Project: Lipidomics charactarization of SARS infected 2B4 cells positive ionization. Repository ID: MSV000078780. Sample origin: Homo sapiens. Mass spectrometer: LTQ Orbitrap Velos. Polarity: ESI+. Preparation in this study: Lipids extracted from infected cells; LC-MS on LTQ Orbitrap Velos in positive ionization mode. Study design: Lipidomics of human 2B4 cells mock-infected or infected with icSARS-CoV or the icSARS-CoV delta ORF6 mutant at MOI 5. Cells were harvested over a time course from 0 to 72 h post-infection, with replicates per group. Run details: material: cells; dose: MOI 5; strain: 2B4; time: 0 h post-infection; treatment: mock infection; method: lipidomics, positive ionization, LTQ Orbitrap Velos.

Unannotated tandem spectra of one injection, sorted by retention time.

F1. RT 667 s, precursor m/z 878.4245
331.036	118
437.332	197
577.564	425
632.394	136
661.199	171
671.435	119
693.761	339
743.279	243
785.585	125
791.467	258
815.600	177
818.487	209
833.617	113
843.478	999
846.510	136
859.527	473
860.335	393
861.586	628

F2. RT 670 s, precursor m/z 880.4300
578.576	114
579.618	82
605.638	139
619.816	67
695.612	335
774.416	89
779.576	72
793.495	999
804.476	65
820.404	75
827.475	94
836.670	65
844.608	214
845.468	337
861.701	115
862.498	615
863.534	420
880.426	581

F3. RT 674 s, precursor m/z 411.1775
105.105	31
111.018	105
119.049	37
133.031	999
201.084	26
215.079	57
243.062	311
261.085	453
275.148	27
277.071	153
351.199	30
355.239	21
365.210	54
375.224	51
383.188	24
392.379	72
393.230	422
394.246	66

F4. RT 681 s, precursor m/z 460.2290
119.043	26
343.228	63
386.206	93
397.247	22
404.145	44
414.249	39
415.198	365
416.181	22
442.179	145
443.213	999

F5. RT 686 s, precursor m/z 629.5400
163.087	32
173.064	22
175.099	27
201.106	21
203.139	29
267.211	48
271.206	89
289.211	65
327.249	28
339.252	22
341.267	999
342.274	350
343.281	164
345.251	252
555.509	36
573.545	21
611.367	59
612.309	46

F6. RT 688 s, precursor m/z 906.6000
605.587	367
607.454	129
624.834	249
628.562	125
646.486	371
650.574	168
675.413	109
721.601	180
760.417	112
819.688	156
844.954	101
860.322	100
862.580	276
870.541	149
871.405	340
888.476	999
889.389	481
890.020	132

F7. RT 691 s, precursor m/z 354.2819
103.066	999
175.070	828
337.147	508

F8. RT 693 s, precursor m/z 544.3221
209.055	74
352.130	91
403.294	252
451.275	71
457.188	116
468.417	70
481.355	79
483.313	61
484.258	106
498.369	62
501.241	69
508.341	102
509.370	296
514.331	196
526.304	999
527.267	879
527.960	90
535.483	233

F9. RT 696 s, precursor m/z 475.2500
91.057	176
119.085	999
120.088	144
133.064	866
134.067	386
135.079	786
148.051	146
149.053	80
151.075	89
173.094	73
191.105	443
233.149	70
263.159	98
307.106	185
325.178	74
339.150	64
363.168	419
419.230	92

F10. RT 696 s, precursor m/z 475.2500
133.000	39
135.003	23
325.123	31
339.192	21
341.093	28
363.153	92
398.145	30
401.195	24
415.215	39
416.216	193
419.233	999
429.215	28
457.232	164
458.215	189

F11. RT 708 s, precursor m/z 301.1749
203.069	34
217.068	36
227.140	34
231.177	31
239.214	27
240.213	34
241.183	50
243.202	39
245.094	120
255.162	196
257.157	35
259.120	75
265.148	61
273.125	119
282.263	63
283.152	999
284.122	38
301.171	178

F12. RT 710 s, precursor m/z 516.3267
119.050	50
279.002	50
280.137	47
373.165	255
400.078	32
414.234	50
423.137	41
429.289	40
440.263	33
443.224	48
460.199	169
470.283	71
480.351	37
481.262	135
494.456	35
498.277	237
499.312	999
507.480	89

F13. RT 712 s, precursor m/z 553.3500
265.127	596
266.138	659
311.200	97
312.212	84
369.137	40
453.348	35
459.198	52
483.255	36
490.345	43
493.227	40
507.305	50
509.277	36
517.247	45
518.343	44
523.273	138
535.284	373
536.317	999
537.124	33

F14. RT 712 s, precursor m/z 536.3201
115.075	159
119.084	44
149.044	387
167.054	132
184.072	281
221.083	76
223.062	56
239.093	72
264.267	78
281.049	492
299.060	898
341.015	41
344.974	193
359.025	133
415.033	271
460.947	145
518.041	57
520.914	999

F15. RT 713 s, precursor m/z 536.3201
281.017	53
337.301	24
501.250	999
503.096	79
517.412	21
518.415	161
519.201	308
520.352	39
521.012	22

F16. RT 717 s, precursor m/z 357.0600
91.057	186
93.053	35
221.150	25
237.144	43
251.159	38
268.994	44
269.126	21
270.973	72
285.007	297
286.008	249
287.004	999
319.221	45
321.237	134
339.194	37
341.034	26
357.065	531

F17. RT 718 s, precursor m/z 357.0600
223.206	53
267.012	135
267.982	153
268.973	606
283.206	43
287.044	92
297.169	65
301.193	200
311.247	108
313.193	38
319.212	172
321.229	999
321.895	48
329.227	70
338.230	158
339.185	709
340.146	71
341.042	110

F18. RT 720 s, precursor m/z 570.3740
184.060	27
207.997	26
385.270	160
423.256	68
429.363	50
465.286	34
481.339	40
483.271	65
497.315	26
514.358	41
524.260	31
525.299	25
526.411	25
535.224	55
540.332	22
552.321	350
553.421	999
561.507	35

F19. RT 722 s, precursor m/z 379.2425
259.129	44
261.095	24
279.130	999
323.138	32
349.201	74
361.198	273

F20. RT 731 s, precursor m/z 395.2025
133.019	22
155.102	214
171.083	20
199.113	24
225.095	999
245.104	30
255.184	35
261.082	31
321.205	73
335.159	33
339.166	26
349.262	43
359.229	22
377.248	134

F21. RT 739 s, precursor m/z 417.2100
119.040	999
120.036	722
121.025	219
126.989	62
133.008	53
134.072	45
278.139	65
279.096	75
295.047	61
296.099	195
297.094	375
347.247	51
361.202	101
371.276	46
381.184	61
399.211	514
400.245	238
401.004	97

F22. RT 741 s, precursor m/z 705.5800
184.000	999
184.930	45
291.165	47
645.470	23
687.482	135
688.451	101

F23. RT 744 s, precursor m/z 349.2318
249.116	627
261.090	29
279.111	999
319.182	58
321.202	65
331.199	158

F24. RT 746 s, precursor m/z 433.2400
98.983	508
119.085	748
135.079	111
145.048	45
165.064	85
173.080	231
173.093	48
191.105	999
192.108	807
208.951	70
210.120	43
210.949	67
233.150	50
253.131	46
261.146	40
265.177	72
266.181	166
359.216	96

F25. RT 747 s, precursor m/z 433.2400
173.033	53
209.097	49
265.075	46
266.166	52
283.019	54
318.869	50
320.892	286
322.877	192
359.244	90
363.278	52
373.260	55
377.187	75
387.154	61
397.143	87
398.184	615
405.198	44
415.186	395
416.198	999

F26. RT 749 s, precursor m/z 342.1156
98.011	279
115.999	89
133.003	999
151.034	625
177.990	178
193.040	211
202.056	91
235.055	219
247.989	359
265.102	158
266.050	282
271.142	76
281.124	169
285.164	106
296.151	69
323.147	385
324.179	800
325.133	186

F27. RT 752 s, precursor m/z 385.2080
119.085	21
221.150	27
249.144	235
261.144	20
279.154	131
285.120	226
297.165	22
331.221	49
349.232	999
385.208	267

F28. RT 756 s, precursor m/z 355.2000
119.085	45
179.066	43
215.043	77
221.149	436
249.144	472
267.154	24
285.008	34
285.121	66
291.227	47
319.222	999
355.198	182

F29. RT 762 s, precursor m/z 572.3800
286.158	30
287.168	23
326.249	21
328.203	20
387.305	64
431.374	34
511.396	25
512.422	113
516.352	41
526.359	33
536.328	21
537.343	55
542.345	52
554.315	175
555.394	999

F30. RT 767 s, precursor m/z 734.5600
184.010	999
184.981	74
186.004	24
221.107	29
319.184	106
320.194	70
549.472	50
699.384	47
716.329	112
717.371	120
